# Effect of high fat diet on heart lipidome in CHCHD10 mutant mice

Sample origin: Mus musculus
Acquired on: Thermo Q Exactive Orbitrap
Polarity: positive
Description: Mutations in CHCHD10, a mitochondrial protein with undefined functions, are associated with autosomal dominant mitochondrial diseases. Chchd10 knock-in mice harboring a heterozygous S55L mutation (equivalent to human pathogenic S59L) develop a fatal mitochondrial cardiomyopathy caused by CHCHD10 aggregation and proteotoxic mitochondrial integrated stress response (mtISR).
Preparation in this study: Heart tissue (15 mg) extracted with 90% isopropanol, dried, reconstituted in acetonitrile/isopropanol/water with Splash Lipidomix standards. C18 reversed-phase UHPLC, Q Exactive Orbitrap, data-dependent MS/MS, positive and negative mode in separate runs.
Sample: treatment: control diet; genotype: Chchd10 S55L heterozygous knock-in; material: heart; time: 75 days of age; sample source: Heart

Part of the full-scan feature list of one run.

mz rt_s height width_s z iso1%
871.8099 1508 7.8e5 11 1 76
768.5533 1508 5.7e5 30 1 42
744.5532 1508 4.0e5 17 1 50
664.9461 1508 3.8e5 148 - -
996.8878 1508 3.1e5 18 1 90
952.7533 1508 3.0e5 8 1 74
415.2115 1508 2.5e5 142 - -
900.8349 1508 2.2e5 14 - -
845.7947 1509 3.3e6 8 1 63
883.7479 1509 7.6e5 5 1 61
1028.9549 1509 5.4e5 13 1 71
918.8840 1509 5.3e5 7 1 66
926.7377 1509 2.9e5 5 1 59
793.5566 1509 2.6e5 34 - -
768.7063 1509 2.2e5 70 - -
841.7608 1510 4.5e6 8 1 61
819.7787 1510 2.3e6 7 1 68
920.8991 1510 1.6e6 7 1 78
963.8323 1510 1.5e6 8 - -
857.7332 1510 4.2e5 8 - -
552.5063 1510 4.0e5 23 - -
878.8515 1510 3.9e5 7 - -
858.7388 1510 3.7e5 6 - -
989.8495 1510 3.4e5 11 - -
979.8076 1510 3.0e5 10 1 51
537.5235 1511 5.3e6 7 1 38
810.7897 1511 5.0e6 8 1 61
937.8164 1511 2.8e6 10 - -
990.8832 1511 1.4e6 11 1 65
1016.9553 1511 1.3e6 10 1 84
1002.9414 1511 9.9e5 8 1 77
737.0578 1511 8.5e5 153 - -
815.7446 1511 7.6e5 10 1 64
1042.9705 1511 7.2e5 10 1 70
566.5575 1511 3.5e5 7 - -
894.8837 1511 3.4e5 6 1 54
592.5740 1511 3.3e5 8 - -
739.0559 1511 3.1e5 144 - -
570.4576 1511 3.0e5 143 - -
1017.9025 1511 2.8e5 7 - -
893.8715 1511 2.5e5 8 - -
1022.7956 1511 2.4e5 7 - -
561.5235 1511 2.3e5 7 - -
964.8715 1513 3.1e6 8 1 74
990.9402 1513 1.4e6 8 1 63
953.7914 1513 4.5e5 7 1 82
793.7625 1513 4.5e5 7 1 69
758.5689 1513 4.4e5 18 1 51
782.5688 1513 3.6e5 15 1 57
969.8224 1513 3.5e5 7 1 69
633.5807 1513 2.8e5 10 - -
677.9996 1513 2.3e5 11 - -
911.8008 1514 3.1e6 8 1 49
976.9243 1514 9.1e5 10 1 67
927.7757 1514 5.5e5 8 1 53
607.5657 1514 3.8e5 7 1 49
996.7806 1514 3.2e5 7 1 46
633.5319 1514 2.2e5 145 - -
964.9227 1515 4.9e5 8 1 62
438.3791 1515 2.5e5 148 - -
914.8521 1516 5.1e6 12 1 60
940.8672 1516 4.0e6 12 1 67
885.7861 1516 1.0e6 10 1 46
1034.9065 1516 6.4e5 28 1 74
661.9522 1516 5.8e5 148 - -
945.8219 1516 4.7e5 12 1 64
950.9068 1516 3.8e5 11 1 81
510.5607 1516 3.6e5 7 - -
897.8235 1516 3.4e5 10 1 86
1010.9082 1517 1.2e6 19 1 68
919.8068 1517 6.2e5 15 1 68
663.9490 1517 4.8e5 147 - -
876.8350 1517 3.8e5 7 1 70
680.4805 1517 2.7e5 139 - -
1127.0607 1519 2.4e6 7 1 87
972.8927 1519 1.8e6 11 1 68
966.8825 1519 1.7e6 16 1 75
1036.9230 1519 6.1e5 13 1 67
895.8510 1519 5.8e5 13 1 36
850.8214 1519 4.0e5 13 1 68
998.9047 1519 2.8e5 18 1 76
946.8776 1520 3.0e6 11 1 72
738.0589 1521 4.0e5 143 - -
920.8622 1522 2.1e6 12 1 66
1026.9950 1522 9.0e5 7 1 71
675.6775 1524 2.3e6 7 1 44
942.8824 1524 1.3e6 27 - -
680.6328 1524 8.9e5 7 1 49
673.5891 1524 6.8e5 7 1 49
1019.9579 1524 4.8e5 6 1 79
386.3777 1524 3.3e5 7 - -
668.6338 1525 1.6e6 7 1 47
974.9491 1525 3.1e5 9 1 79
986.9098 1526 4.8e6 11 1 70
895.8080 1526 1.1e6 9 1 71
1012.9221 1526 7.3e5 23 1 68
1018.9168 1526 4.2e5 11 1 54
617.5865 1526 4.0e5 10 1 40
921.8226 1526 3.9e5 12 1 77
873.8261 1526 3.2e5 9 1 73
916.8683 1527 2.7e6 11 1 69
591.5708 1527 2.2e6 9 1 40
847.8109 1527 6.5e5 7 1 61
948.9315 1527 4.4e5 9 1 88
619.6022 1527 2.6e5 9 1 46
869.7925 1528 1.7e6 7 1 61
965.8490 1528 6.8e5 9 1 35
991.8647 1528 4.7e5 10 - -
736.0621 1528 4.1e5 148 - -
838.8217 1530 2.3e6 9 1 62
565.5550 1530 1.7e6 9 1 37
992.9000 1530 7.5e5 27 1 80
843.7770 1530 4.7e5 9 1 75
1044.9875 1530 3.1e5 10 1 62
1097.0152 1530 2.5e5 9 1 81
934.8783 1531 4.9e6 10 1 66
939.8319 1531 5.2e5 9 1 36
909.8664 1533 1.5e6 11 1 34
529.4404 1533 3.1e5 135 - -
1193.1105 1533 2.8e5 9 1 93
968.8998 1535 1.1e6 12 1 66
1000.9237 1535 4.0e5 12 1 74
922.8788 1536 8.8e5 16 1 66
943.8877 1536 8.4e5 20 - -
994.9146 1536 5.2e5 15 1 76
1038.9401 1536 4.8e5 14 1 79
660.9529 1537 4.4e5 145 - -
974.9097 1538 1.3e6 10 1 66
1178.0986 1538 3.5e5 9 1 98
501.4089 1538 2.5e5 139 - -
948.8942 1539 1.1e6 12 1 66
662.9482 1539 1.0e6 164 - -
515.4255 1539 3.7e5 136 - -
970.9161 1542 6.7e5 11 1 72
944.9009 1543 1.4e6 11 1 71
1014.9412 1543 7.8e5 12 1 70
645.6182 1543 2.3e5 10 1 52
918.8851 1544 2.6e6 10 1 67
923.8399 1544 5.0e5 9 1 56
834.8268 1544 2.2e5 11 1 57
892.8695 1547 2.8e6 9 1 63
988.9263 1547 2.3e6 11 1 69
619.6026 1547 6.2e5 9 1 47
897.8245 1547 5.9e5 9 1 62
593.5870 1548 5.1e5 10 1 43
993.8817 1548 2.5e5 10 1 42
962.9106 1549 1.7e6 11 1 67
866.8540 1549 9.6e5 9 1 58
871.8088 1549 2.4e5 9 1 55
937.8987 1551 6.8e5 17 1 38
996.9325 1552 3.5e5 12 1 70
950.9114 1556 6.4e5 16 1 66
976.9257 1557 4.2e5 15 1 72
1002.9419 1557 3.0e5 11 1 74
972.9333 1561 5.6e5 10 1 71
946.9176 1563 1.1e6 10 1 69
647.6346 1564 2.4e5 10 1 48
1016.9577 1566 4.0e5 11 1 68
920.9017 1567 9.1e5 10 1 66
991.9461 1569 3.4e5 11 1 49
965.9310 1569 2.9e5 19 1 40
894.8864 1571 3.2e5 8 1 69
890.8910 1583 2.5e5 11 1 64
948.9333 1588 2.3e5 10 1 75
553.3905 1642 4.6e5 10 1 34
365.1058 1642 3.3e5 11 - -
393.2977 1645 5.2e5 12 1 27
634.8763 1645 3.6e5 6 - -
447.9041 1645 2.5e5 12 - -
993.9526 1645 2.4e5 7 1 63
430.9138 1646 7.5e5 10 1 7
498.9014 1646 5.4e5 9 - -
362.9262 1646 5.0e5 11 - -
702.8640 1646 4.5e5 7 - -
566.8890 1646 4.4e5 7 - -
770.8517 1646 3.1e5 7 - -
838.8389 1646 2.9e5 6 - -
395.4109 1646 2.9e5 9 1 30
497.4797 1647 4.9e5 7 2 68
331.9888 1647 4.5e5 7 3 70
608.8772 1647 3.4e5 7 - -
409.2713 1648 3.6e5 11 1 31
540.8898 1648 2.5e5 11 - -
923.7454 1650 3.6e5 11 1 62
925.7584 1651 2.2e5 9 1 59
768.5532 1652 4.8e6 5 1 44
902.8152 1652 3.9e6 5 1 65
792.5522 1652 3.8e6 5 1 57
744.5536 1652 3.6e6 5 1 37
876.7993 1652 3.6e6 5 1 60
900.7997 1652 3.0e6 5 1 65
874.7847 1652 2.9e6 5 1 72
813.6852 1652 2.3e6 5 1 43
904.5898 1652 2.3e6 4 1 50
764.5214 1652 2.1e6 4 1 36
732.5531 1652 2.1e6 5 1 28
627.5343 1652 2.0e6 4 1 25
787.6665 1652 1.7e6 5 1 30
838.6291 1652 1.6e6 5 1 32
850.7839 1652 1.6e6 5 1 49
748.5271 1652 1.6e6 5 1 53
836.5432 1652 1.5e6 5 1 55
848.7689 1652 1.5e6 5 1 62
766.5359 1652 1.5e6 5 1 46
746.5669 1652 1.4e6 5 1 51
716.5217 1652 1.4e6 5 - -
816.5734 1652 1.3e6 5 1 35
780.5512 1652 1.3e6 5 1 44
790.5354 1652 1.3e6 4 - -
800.5782 1652 1.3e6 5 1 35
742.5370 1652 1.2e6 5 1 41
759.6364 1652 1.2e6 5 1 42
740.5216 1652 1.2e6 4 - -
815.6965 1652 1.2e6 5 1 38
802.5940 1652 1.2e6 5 1 52
731.6052 1652 1.1e6 5 1 33
792.5881 1652 1.1e6 5 1 40
898.7844 1652 1.0e6 5 1 57
812.6545 1652 1.0e6 5 - -
772.5833 1652 1.0e6 5 1 43
753.6127 1652 9.6e5 5 1 71
718.5377 1652 9.5e5 5 1 14
785.6511 1652 8.6e5 5 - -
928.8313 1652 7.9e5 5 1 53
774.5991 1652 7.9e5 5 1 33
846.7526 1652 7.9e5 5 1 17
926.8144 1652 7.8e5 5 1 49
577.5189 1652 7.8e5 5 1 18
750.5394 1652 7.7e5 4 - -
872.7691 1652 7.4e5 5 1 58
816.6444 1652 7.3e5 5 1 34
537.5352 1652 7.3e5 6 1 41
801.6835 1652 7.2e5 5 1 36
811.6671 1652 7.1e5 5 - -
818.5850 1652 7.0e5 5 1 49
638.5713 1652 6.9e5 5 1 48
790.5715 1652 6.8e5 6 - -
766.5730 1652 6.8e5 5 - -
897.7303 1652 6.5e5 9 1 55
610.5394 1652 6.3e5 5 1 19
752.5570 1652 6.1e5 5 - -
565.5658 1652 6.0e5 6 1 57
829.7971 1652 6.0e5 5 1 69
814.5611 1652 5.9e5 6 - -
881.7541 1652 5.7e5 5 1 42
746.6049 1652 5.6e5 5 1 71
924.8000 1652 5.5e5 5 1 76
744.5884 1652 5.5e5 5 - -
895.7148 1652 5.5e5 10 1 82
840.5728 1652 5.4e5 5 1 23
822.7520 1652 5.4e5 5 - -
931.7075 1652 5.3e5 9 - -
921.7294 1652 5.3e5 9 1 70
842.5884 1652 5.0e5 5 - -
824.5495 1652 5.0e5 5 1 20
603.5348 1652 4.9e5 5 - -
636.5546 1652 4.8e5 5 1 21
922.7846 1652 4.8e5 5 1 46
776.5547 1652 4.5e5 5 1 68
612.5559 1652 4.5e5 5 - -
600.5060 1652 4.4e5 5 - -
888.5674 1652 4.4e5 5 - -
794.6037 1652 4.3e5 5 - -
932.5090 1652 4.3e5 5 - -
800.6152 1652 4.3e5 5 1 74
869.6988 1652 4.2e5 6 1 25
820.7381 1652 4.2e5 7 - -
775.5455 1652 4.2e5 5 - -
930.8454 1652 4.1e5 6 1 59
1121.1729 1652 4.1e5 5 - -
774.5655 1652 4.1e5 5 - -
858.5856 1652 4.0e5 5 - -
896.7686 1652 3.9e5 5 - -
799.6682 1652 3.9e5 5 - -
796.6261 1652 3.9e5 5 - -
724.5266 1652 3.7e5 4 - -
513.5365 1652 3.7e5 5 - -
1164.3844 1652 3.6e5 9 2 77
602.5222 1652 3.6e5 5 - -
857.5777 1652 3.6e5 5 - -
879.7409 1652 3.5e5 7 1 22
907.7710 1652 3.5e5 9 1 30
934.9062 1652 3.3e5 9 1 19
604.5373 1652 3.3e5 6 - -
935.3076 1652 3.3e5 11 - -
952.8301 1652 3.2e5 5 - -
662.5713 1652 3.2e5 6 1 28
812.5426 1652 3.2e5 6 - -
531.5470 1652 3.0e5 4 - -
795.6297 1652 3.0e5 5 - -
796.5222 1652 2.8e5 6 - -
935.7086 1652 2.7e5 9 - -
773.6527 1652 2.6e5 7 - -
905.7560 1652 2.6e5 7 - -
681.4841 1652 2.6e5 6 - -
828.6102 1652 2.6e5 7 - -
871.7143 1652 2.5e5 10 - -
680.4793 1652 2.4e5 5 - -
824.7649 1652 2.4e5 5 - -
1121.3167 1652 2.4e5 6 - -
778.5733 1652 2.3e5 5 - -
659.5007 1652 2.3e5 5 - -
703.5744 1653 1.6e6 6 - -
832.5835 1653 1.3e6 6 1 60
804.5510 1653 3.8e5 7 1 66
931.9090 1653 3.5e5 11 1 14
1164.6341 1653 2.8e5 11 - -
935.1076 1653 2.8e5 10 - -
932.3085 1653 2.7e5 11 - -
830.5684 1655 7.7e5 6 1 51
756.5530 1655 5.6e5 6 1 61
932.1091 1655 3.3e5 11 - -
1168.6325 1656 2.2e5 11 - -
524.3715 1657 2.7e5 10 1 31
